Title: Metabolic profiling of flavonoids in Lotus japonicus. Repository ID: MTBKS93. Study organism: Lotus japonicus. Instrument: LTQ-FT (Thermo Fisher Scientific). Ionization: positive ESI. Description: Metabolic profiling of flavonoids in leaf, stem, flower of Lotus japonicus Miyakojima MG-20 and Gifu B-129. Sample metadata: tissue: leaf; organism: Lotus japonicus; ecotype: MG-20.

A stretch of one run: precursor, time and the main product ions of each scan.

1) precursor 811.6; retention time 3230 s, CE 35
802.0 -> 19, 788.1 -> 28,
738.2 -> 13, 737.1 -> 100,
736.4 -> 100, 722.7 -> 20,
681.0 -> 19, 680.1 -> 65,
666.0 -> 17, 438.1 -> 10

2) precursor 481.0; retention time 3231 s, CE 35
457.6 -> 12, 456.8 -> 6,
441.1 -> 16, 440.0 -> 100,
439.1 -> 11, 438.0 -> 8

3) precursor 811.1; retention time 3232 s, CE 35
793.3 -> 6, 789.1 -> 3,
788.2 -> 14, 736.8 -> 100,
728.2 -> 4, 722.7 -> 8,
681.2 -> 7, 680.2 -> 37,
666.7 -> 5, 665.9 -> 5

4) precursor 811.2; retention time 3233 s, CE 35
801.8 -> 9, 793.3 -> 12,
788.6 -> 19, 787.8 -> 13,
737.1 -> 100, 736.4 -> 92,
722.7 -> 17, 681.0 -> 15,
680.0 -> 70, 666.0 -> 14

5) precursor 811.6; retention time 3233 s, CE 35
801.8 -> 12, 793.2 -> 7,
788.1 -> 16, 737.5 -> 21,
736.6 -> 100, 722.5 -> 11,
681.0 -> 8, 680.1 -> 36,
666.0 -> 10, 438.1 -> 6

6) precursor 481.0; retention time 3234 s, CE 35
457.6 -> 15, 456.8 -> 3,
441.0 -> 18, 440.0 -> 100,
439.2 -> 19

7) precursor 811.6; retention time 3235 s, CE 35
801.7 -> 12, 793.1 -> 6,
788.1 -> 18, 737.4 -> 30,
736.6 -> 100, 722.6 -> 11,
681.1 -> 14, 680.1 -> 41,
666.1 -> 11, 438.0 -> 7

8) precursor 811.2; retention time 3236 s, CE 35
801.5 -> 10, 793.2 -> 16,
789.1 -> 10, 788.1 -> 40,
738.0 -> 16, 737.0 -> 92,
736.4 -> 100, 722.5 -> 23,
681.0 -> 16, 680.1 -> 69

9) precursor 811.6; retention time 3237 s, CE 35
801.9 -> 10, 788.6 -> 11,
787.9 -> 11, 737.6 -> 21,
736.6 -> 100, 723.2 -> 7,
680.6 -> 28, 679.8 -> 24,
666.1 -> 9, 438.0 -> 7

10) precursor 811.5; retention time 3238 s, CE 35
801.7 -> 10, 788.6 -> 14,
788.0 -> 17, 737.2 -> 84,
736.5 -> 100, 723.1 -> 11,
722.5 -> 9, 680.6 -> 37,
679.9 -> 40, 666.1 -> 13

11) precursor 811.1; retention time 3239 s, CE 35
802.1 -> 6, 793.3 -> 8,
789.0 -> 8, 788.0 -> 11,
737.5 -> 18, 736.6 -> 100,
723.1 -> 7, 681.1 -> 12,
680.1 -> 41, 438.0 -> 7

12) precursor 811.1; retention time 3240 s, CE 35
801.7 -> 9, 793.6 -> 10,
789.0 -> 10, 788.1 -> 27,
737.1 -> 100, 736.4 -> 96,
722.6 -> 19, 680.6 -> 40,
679.9 -> 43, 666.1 -> 17

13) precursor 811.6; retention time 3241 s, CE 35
801.8 -> 13, 793.5 -> 5,
789.0 -> 5, 788.1 -> 12,
737.5 -> 18, 736.6 -> 100,
722.7 -> 10, 680.9 -> 10,
680.1 -> 38, 666.0 -> 10

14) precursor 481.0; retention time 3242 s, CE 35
457.6 -> 12, 457.0 -> 3,
441.0 -> 16, 440.0 -> 100,
439.0 -> 12

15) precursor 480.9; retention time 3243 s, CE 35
457.4 -> 16, 455.6 -> 5,
441.0 -> 17, 440.0 -> 100,
439.0 -> 13, 438.0 -> 38

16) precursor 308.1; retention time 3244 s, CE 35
282.1 -> 12, 281.0 -> 12,
280.1 -> 94, 266.9 -> 14,
265.9 -> 65, 245.0 -> 26,
244.1 -> 100, 209.1 -> 14,
202.0 -> 34, 175.0 -> 13

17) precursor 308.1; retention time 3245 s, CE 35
282.1 -> 15, 281.0 -> 13,
280.0 -> 100, 266.9 -> 18,
265.9 -> 67, 245.0 -> 26,
244.0 -> 93, 209.1 -> 13,
202.0 -> 38, 175.1 -> 13

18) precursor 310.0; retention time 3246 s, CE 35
283.0 -> 12, 282.0 -> 100,
281.1 -> 11, 267.9 -> 60,
247.2 -> 22, 246.0 -> 74,
245.1 -> 20, 244.0 -> 29,
204.0 -> 23, 202.1 -> 13

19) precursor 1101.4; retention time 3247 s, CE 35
1084.7 -> 16, 1083.5 -> 20,
1044.4 -> 12, 1043.4 -> 34,
893.4 -> 8, 892.3 -> 23,
666.4 -> 30, 665.3 -> 100,
647.4 -> 16, 485.3 -> 15

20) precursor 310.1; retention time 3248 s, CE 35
282.0 -> 100, 281.1 -> 16,
268.0 -> 50, 267.3 -> 12,
247.1 -> 23, 246.1 -> 62,
245.1 -> 21, 244.1 -> 25,
209.1 -> 11, 204.0 -> 20

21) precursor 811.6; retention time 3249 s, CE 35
802.1 -> 16, 793.2 -> 5,
788.2 -> 16, 737.6 -> 26,
736.6 -> 100, 723.0 -> 6,
681.1 -> 9, 680.0 -> 38,
666.5 -> 6, 438.0 -> 6

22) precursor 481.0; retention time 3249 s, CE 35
457.4 -> 20, 441.0 -> 18,
440.0 -> 100, 439.2 -> 21,
438.0 -> 6

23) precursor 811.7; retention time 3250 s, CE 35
801.8 -> 16, 788.5 -> 11,
787.8 -> 12, 737.6 -> 23,
736.6 -> 100, 722.6 -> 14,
681.1 -> 8, 680.1 -> 51,
666.0 -> 10, 438.0 -> 6

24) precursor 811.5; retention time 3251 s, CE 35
801.7 -> 9, 793.1 -> 6,
788.3 -> 20, 737.4 -> 16,
736.6 -> 100, 722.7 -> 10,
681.2 -> 10, 680.1 -> 42,
666.1 -> 9, 438.0 -> 7

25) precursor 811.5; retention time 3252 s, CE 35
801.8 -> 10, 793.3 -> 10,
788.6 -> 16, 787.9 -> 15,
737.1 -> 86, 736.5 -> 100,
722.7 -> 17, 681.2 -> 14,
680.2 -> 71, 666.7 -> 9

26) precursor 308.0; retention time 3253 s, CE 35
281.1 -> 11, 280.0 -> 100,
266.9 -> 13, 265.9 -> 75,
245.0 -> 30, 244.0 -> 100,
209.1 -> 15, 208.0 -> 9,
202.0 -> 36, 175.0 -> 10

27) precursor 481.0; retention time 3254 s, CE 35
457.6 -> 12, 456.8 -> 5,
455.6 -> 4, 441.0 -> 17,
440.0 -> 100, 439.2 -> 18,
438.1 -> 26

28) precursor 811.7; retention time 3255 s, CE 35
802.6 -> 5, 801.8 -> 10,
789.0 -> 4, 788.0 -> 17,
737.5 -> 18, 736.6 -> 100,
722.6 -> 10, 680.0 -> 36,
666.0 -> 6, 438.1 -> 8

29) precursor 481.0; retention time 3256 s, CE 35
457.6 -> 15, 441.0 -> 18,
440.0 -> 100, 439.0 -> 12

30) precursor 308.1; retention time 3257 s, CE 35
281.0 -> 11, 280.0 -> 100,
266.9 -> 17, 265.9 -> 68,
245.1 -> 27, 244.0 -> 93,
209.1 -> 11, 208.1 -> 9,
202.0 -> 34, 175.0 -> 14

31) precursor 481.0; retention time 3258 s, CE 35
457.5 -> 14, 456.7 -> 4,
441.0 -> 16, 440.0 -> 100,
439.2 -> 16

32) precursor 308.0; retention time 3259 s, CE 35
281.1 -> 11, 280.0 -> 100,
266.9 -> 10, 265.9 -> 70,
245.1 -> 27, 244.1 -> 100,
209.1 -> 12, 208.1 -> 8,
202.0 -> 34, 175.1 -> 12

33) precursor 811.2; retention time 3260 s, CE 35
801.7 -> 10, 793.2 -> 9,
788.2 -> 27, 737.1 -> 100,
736.4 -> 94, 722.7 -> 19,
681.1 -> 16, 680.1 -> 68,
666.1 -> 16, 438.0 -> 9

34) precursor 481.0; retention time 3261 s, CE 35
457.7 -> 11, 457.0 -> 7,
441.0 -> 18, 440.0 -> 100,
439.2 -> 16

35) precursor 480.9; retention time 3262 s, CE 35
457.7 -> 11, 456.9 -> 6,
455.7 -> 5, 441.1 -> 14,
440.0 -> 100, 439.1 -> 11,
438.1 -> 43

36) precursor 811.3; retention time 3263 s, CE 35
801.7 -> 12, 793.1 -> 12,
788.1 -> 33, 737.1 -> 99,
736.3 -> 100, 722.5 -> 12,
681.1 -> 25, 680.1 -> 74,
666.1 -> 19, 438.1 -> 11

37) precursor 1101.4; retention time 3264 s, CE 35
1084.7 -> 9, 1083.5 -> 24,
1043.4 -> 41, 892.4 -> 15,
666.3 -> 14, 665.3 -> 100,
647.4 -> 23, 607.4 -> 9,
486.3 -> 10, 485.3 -> 12

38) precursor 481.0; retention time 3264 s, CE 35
457.6 -> 15, 456.9 -> 4,
441.0 -> 16, 440.0 -> 100,
439.2 -> 16, 438.0 -> 16

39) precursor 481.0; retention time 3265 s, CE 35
457.4 -> 16, 455.6 -> 8,
441.0 -> 12, 440.1 -> 100,
439.4 -> 16, 438.2 -> 51

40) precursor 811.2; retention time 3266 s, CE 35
802.1 -> 4, 793.2 -> 5,
788.6 -> 9, 787.9 -> 9,
736.7 -> 100, 723.1 -> 6,
722.4 -> 5, 681.1 -> 8,
680.1 -> 37, 666.1 -> 9

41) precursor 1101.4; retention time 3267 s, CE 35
1084.6 -> 12, 1083.4 -> 17,
1044.4 -> 11, 1043.4 -> 36,
892.3 -> 9, 834.4 -> 7,
666.4 -> 28, 665.3 -> 100,
647.3 -> 21, 485.3 -> 11

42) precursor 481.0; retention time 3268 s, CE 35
457.6 -> 15, 456.8 -> 4,
440.9 -> 16, 440.0 -> 100,
439.0 -> 12

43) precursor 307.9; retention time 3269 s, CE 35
281.0 -> 14, 280.0 -> 100,
266.9 -> 16, 265.9 -> 68,
245.1 -> 24, 244.1 -> 98,
209.2 -> 12, 208.1 -> 8,
202.0 -> 34, 175.0 -> 10

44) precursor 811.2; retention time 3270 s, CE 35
801.7 -> 15, 793.5 -> 15,
788.1 -> 35, 737.9 -> 12,
737.0 -> 100, 736.4 -> 99,
722.6 -> 22, 681.1 -> 19,
680.1 -> 87, 666.5 -> 11

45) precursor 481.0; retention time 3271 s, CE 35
457.7 -> 11, 457.0 -> 8,
455.6 -> 5, 441.0 -> 16,
440.0 -> 100, 439.0 -> 14,
438.0 -> 38

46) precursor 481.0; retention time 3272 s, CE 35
457.6 -> 14, 456.7 -> 5,
441.0 -> 16, 440.0 -> 100,
439.2 -> 21, 438.0 -> 8

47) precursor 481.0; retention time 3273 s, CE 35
457.5 -> 15, 456.7 -> 4,
441.0 -> 17, 440.0 -> 100,
439.2 -> 23

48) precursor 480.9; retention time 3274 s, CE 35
457.6 -> 15, 456.8 -> 5,
455.7 -> 9, 441.0 -> 16,
440.0 -> 100, 439.4 -> 25,
438.1 -> 71

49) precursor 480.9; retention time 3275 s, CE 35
457.7 -> 14, 456.9 -> 7,
440.9 -> 21, 440.0 -> 100,
439.0 -> 14, 438.0 -> 3

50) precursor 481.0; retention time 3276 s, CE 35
457.5 -> 17, 441.0 -> 17,
440.0 -> 100, 439.1 -> 13,
438.0 -> 13

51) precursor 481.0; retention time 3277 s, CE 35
457.4 -> 17, 441.0 -> 17,
440.0 -> 100, 438.9 -> 13,
437.9 -> 7

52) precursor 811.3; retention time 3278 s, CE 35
801.6 -> 6, 793.2 -> 6,
788.6 -> 10, 787.9 -> 10,
737.5 -> 22, 736.6 -> 100,
681.1 -> 9, 680.5 -> 23,
679.8 -> 21, 438.2 -> 6

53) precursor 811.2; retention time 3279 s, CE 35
801.9 -> 11, 788.1 -> 29,
738.1 -> 16, 737.0 -> 94,
736.4 -> 100, 722.6 -> 18,
681.0 -> 20, 680.1 -> 78,
666.0 -> 20, 438.1 -> 13

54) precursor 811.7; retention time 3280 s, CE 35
801.8 -> 20, 793.5 -> 11,
788.1 -> 23, 737.1 -> 100,
736.4 -> 96, 722.6 -> 16,
681.0 -> 14, 680.0 -> 58,
666.6 -> 8, 438.0 -> 11

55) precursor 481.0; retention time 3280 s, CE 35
457.6 -> 13, 456.8 -> 4,
455.6 -> 4, 441.0 -> 16,
440.0 -> 100, 438.9 -> 12,
437.9 -> 24

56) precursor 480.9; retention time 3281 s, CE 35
457.6 -> 14, 456.7 -> 5,
455.6 -> 5, 441.0 -> 17,
440.0 -> 100, 439.2 -> 18,
438.0 -> 41

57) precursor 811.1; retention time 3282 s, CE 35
801.7 -> 6, 794.1 -> 6,
788.1 -> 13, 737.5 -> 22,
736.6 -> 100, 722.5 -> 12,
681.0 -> 11, 680.0 -> 46,
666.4 -> 6, 665.7 -> 8

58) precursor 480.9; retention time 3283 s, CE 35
457.6 -> 13, 456.8 -> 4,
455.7 -> 6, 441.0 -> 9,
440.1 -> 100, 439.4 -> 22,
438.1 -> 55

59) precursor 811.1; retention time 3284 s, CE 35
801.7 -> 6, 793.7 -> 8,
788.1 -> 17, 737.5 -> 21,
736.6 -> 100, 727.8 -> 5,
723.1 -> 7, 681.1 -> 10,
680.1 -> 44, 666.1 -> 9

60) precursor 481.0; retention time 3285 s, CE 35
457.8 -> 13, 456.9 -> 7,
455.5 -> 8, 441.0 -> 15,
440.0 -> 100, 439.1 -> 13,
438.0 -> 45

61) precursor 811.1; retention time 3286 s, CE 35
801.8 -> 9, 793.0 -> 9,
788.1 -> 29, 737.0 -> 80,
736.4 -> 100, 722.7 -> 14,
681.0 -> 13, 680.0 -> 70,
666.0 -> 17, 438.1 -> 10

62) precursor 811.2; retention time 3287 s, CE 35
801.7 -> 14, 793.3 -> 13,
788.8 -> 11, 788.0 -> 22,
737.8 -> 12, 737.0 -> 99,
736.3 -> 100, 722.6 -> 26,
681.0 -> 13, 680.1 -> 70

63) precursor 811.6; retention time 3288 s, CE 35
801.8 -> 11, 789.0 -> 6,
788.1 -> 17, 737.5 -> 18,
736.6 -> 100, 722.6 -> 10,
681.1 -> 10, 680.1 -> 45,
666.1 -> 8, 438.0 -> 7

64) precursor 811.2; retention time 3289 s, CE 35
793.1 -> 6, 788.6 -> 9,
787.9 -> 10, 737.6 -> 17,
736.7 -> 100, 722.6 -> 10,
681.1 -> 8, 680.1 -> 41,
665.9 -> 7, 438.1 -> 6

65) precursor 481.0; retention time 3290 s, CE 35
457.6 -> 13, 456.8 -> 5,
455.7 -> 5, 441.0 -> 16,
440.0 -> 100, 439.1 -> 13,
438.0 -> 42

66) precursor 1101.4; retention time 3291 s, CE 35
1084.7 -> 9, 1083.5 -> 23,
1043.4 -> 34, 892.3 -> 14,
666.3 -> 13, 665.3 -> 100,
647.3 -> 21, 607.3 -> 10,
486.3 -> 9, 485.3 -> 13

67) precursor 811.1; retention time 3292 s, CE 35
789.0 -> 7, 788.0 -> 15,
737.5 -> 17, 736.6 -> 100,
728.0 -> 5, 722.6 -> 10,
681.0 -> 10, 680.0 -> 50,
667.0 -> 6, 666.1 -> 8

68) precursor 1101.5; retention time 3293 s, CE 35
1084.6 -> 9, 1083.5 -> 23,
1043.4 -> 34, 892.3 -> 14,
666.3 -> 18, 665.3 -> 100,
647.3 -> 19, 607.2 -> 9,
486.3 -> 10, 485.3 -> 12

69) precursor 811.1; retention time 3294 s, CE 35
801.8 -> 6, 788.0 -> 13,
737.6 -> 21, 736.6 -> 100,
722.6 -> 11, 681.1 -> 8,
680.1 -> 46, 666.5 -> 7,
665.8 -> 7, 438.0 -> 6

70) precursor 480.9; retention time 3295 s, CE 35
457.4 -> 18, 441.0 -> 16,
440.0 -> 100, 439.0 -> 15,
438.0 -> 4

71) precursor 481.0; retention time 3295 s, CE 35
457.6 -> 16, 456.8 -> 4,
455.7 -> 5, 441.0 -> 17,
440.0 -> 100, 439.2 -> 21,
438.0 -> 38

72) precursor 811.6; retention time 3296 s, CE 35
802.0 -> 16, 793.2 -> 8,
788.6 -> 12, 787.9 -> 11,
737.5 -> 27, 736.6 -> 100,
722.6 -> 11, 681.0 -> 13,
680.0 -> 44, 666.0 -> 13

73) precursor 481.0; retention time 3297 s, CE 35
457.6 -> 14, 456.9 -> 5,
441.0 -> 15, 440.0 -> 100,
439.2 -> 19, 438.0 -> 11

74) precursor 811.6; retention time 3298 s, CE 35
801.9 -> 27, 788.4 -> 13,
787.8 -> 20, 737.1 -> 100,
736.4 -> 94, 722.7 -> 16,
681.0 -> 18, 680.1 -> 68,
666.1 -> 14, 438.0 -> 11

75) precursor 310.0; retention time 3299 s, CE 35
283.0 -> 10, 282.0 -> 100,
281.1 -> 15, 268.0 -> 66,
247.1 -> 16, 246.1 -> 65,
245.1 -> 22, 244.0 -> 36,
204.1 -> 20, 202.0 -> 13

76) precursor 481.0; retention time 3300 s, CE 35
457.6 -> 16, 456.6 -> 5,
441.0 -> 18, 440.0 -> 100,
439.2 -> 14

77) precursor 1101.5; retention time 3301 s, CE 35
1083.6 -> 21, 1044.5 -> 16,
1043.5 -> 24, 892.4 -> 8,
666.4 -> 22, 665.3 -> 100,
648.4 -> 12, 647.4 -> 15,
486.2 -> 8, 485.2 -> 8

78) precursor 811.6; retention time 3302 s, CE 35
802.0 -> 13, 793.2 -> 6,
788.1 -> 17, 737.5 -> 23,
736.6 -> 100, 722.7 -> 11,
681.1 -> 10, 680.0 -> 36,
666.5 -> 5, 438.1 -> 6

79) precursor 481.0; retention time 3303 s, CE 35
457.6 -> 16, 456.7 -> 5,
441.1 -> 16, 439.9 -> 100,
439.1 -> 19, 438.0 -> 7

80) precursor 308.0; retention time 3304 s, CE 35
281.0 -> 13, 280.0 -> 100,
267.0 -> 13, 265.9 -> 66,
245.1 -> 25, 244.0 -> 96,
209.1 -> 11, 208.1 -> 9,
202.1 -> 34, 175.0 -> 11

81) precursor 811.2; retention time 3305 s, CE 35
789.1 -> 6, 788.1 -> 16,
736.8 -> 100, 736.2 -> 12,
728.2 -> 9, 722.4 -> 10,
681.0 -> 12, 680.1 -> 39,
666.8 -> 5, 665.8 -> 7

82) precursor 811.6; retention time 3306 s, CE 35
802.0 -> 10, 788.6 -> 11,
787.9 -> 11, 737.6 -> 20,
736.6 -> 100, 722.4 -> 7,
681.1 -> 10, 680.1 -> 45,
666.0 -> 8, 438.1 -> 7

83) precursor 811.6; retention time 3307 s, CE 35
801.7 -> 11, 793.6 -> 7,
788.1 -> 16, 737.5 -> 20,
736.6 -> 100, 722.6 -> 10,
681.0 -> 6, 680.1 -> 43,
665.9 -> 5, 438.0 -> 6

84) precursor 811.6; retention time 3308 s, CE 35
801.8 -> 18, 793.2 -> 14,
788.1 -> 33, 737.0 -> 100,
736.4 -> 92, 722.7 -> 22,
681.0 -> 22, 680.0 -> 71,
666.1 -> 18, 438.0 -> 13

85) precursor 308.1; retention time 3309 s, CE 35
282.1 -> 10, 281.0 -> 11,
280.0 -> 100, 266.9 -> 17,
265.9 -> 75, 245.1 -> 27,
244.1 -> 98, 209.2 -> 12,
202.1 -> 35, 175.1 -> 10

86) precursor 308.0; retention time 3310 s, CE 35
281.1 -> 12, 280.0 -> 100,
266.9 -> 12, 265.9 -> 69,
245.1 -> 28, 244.0 -> 92,
209.2 -> 8, 208.1 -> 9,
202.0 -> 27, 175.0 -> 12

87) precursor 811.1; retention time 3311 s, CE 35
801.7 -> 10, 793.7 -> 12,
788.1 -> 29, 737.0 -> 84,
736.4 -> 100, 722.7 -> 19,
680.6 -> 42, 679.9 -> 41,
666.1 -> 19, 438.0 -> 11

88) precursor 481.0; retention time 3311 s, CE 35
457.5 -> 12, 455.6 -> 6,
441.0 -> 11, 440.1 -> 100,
439.3 -> 17, 438.1 -> 47

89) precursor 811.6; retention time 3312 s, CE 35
801.8 -> 27, 793.9 -> 7,
788.8 -> 11, 787.9 -> 20,
738.0 -> 7, 737.0 -> 95,
736.3 -> 100, 722.6 -> 19,
680.5 -> 34, 679.9 -> 36

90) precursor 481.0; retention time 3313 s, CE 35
457.7 -> 12, 457.0 -> 5,
441.0 -> 17, 440.0 -> 100,
439.0 -> 11, 438.0 -> 4

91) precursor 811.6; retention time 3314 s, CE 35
801.8 -> 11, 793.1 -> 6,
788.1 -> 17, 737.6 -> 22,
736.6 -> 100, 722.7 -> 10,
680.7 -> 25, 679.9 -> 25,
666.1 -> 10, 438.1 -> 7

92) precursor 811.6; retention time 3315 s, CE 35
801.7 -> 11, 788.1 -> 15,
738.0 -> 6, 737.4 -> 16,
736.6 -> 100, 723.2 -> 7,
680.6 -> 26, 679.8 -> 24,
666.1 -> 7, 438.0 -> 6

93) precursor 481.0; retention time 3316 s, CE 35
457.6 -> 13, 456.8 -> 4,
455.7 -> 5, 441.1 -> 16,
440.0 -> 100, 439.0 -> 12,
438.1 -> 42

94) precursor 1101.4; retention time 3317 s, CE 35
1083.6 -> 24, 1043.4 -> 37,
892.4 -> 14, 891.5 -> 7,
666.3 -> 13, 665.3 -> 100,
647.3 -> 21, 607.3 -> 9,
486.2 -> 10, 485.3 -> 12

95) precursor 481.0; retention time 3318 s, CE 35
457.4 -> 19, 455.7 -> 4,
441.0 -> 15, 440.0 -> 100,
439.2 -> 19, 438.0 -> 34

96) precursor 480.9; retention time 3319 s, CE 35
457.5 -> 15, 456.7 -> 4,
441.0 -> 18, 440.1 -> 100,
439.3 -> 23, 438.0 -> 14

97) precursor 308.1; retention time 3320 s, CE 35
282.2 -> 16, 281.1 -> 11,
280.0 -> 100, 267.0 -> 15,
266.0 -> 69, 246.1 -> 15,
245.1 -> 22, 244.1 -> 91,
209.1 -> 12, 202.1 -> 33

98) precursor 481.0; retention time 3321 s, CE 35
457.6 -> 14, 457.0 -> 6,
441.0 -> 19, 440.0 -> 100,
439.2 -> 21

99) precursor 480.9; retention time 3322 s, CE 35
457.6 -> 12, 455.6 -> 7,
441.0 -> 8, 440.0 -> 100,
439.2 -> 15, 438.1 -> 56

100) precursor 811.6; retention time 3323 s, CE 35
802.0 -> 13, 793.5 -> 7,
788.1 -> 14, 737.5 -> 19,
736.6 -> 100, 722.7 -> 12,
680.6 -> 24, 679.9 -> 26,
666.5 -> 6, 438.1 -> 6
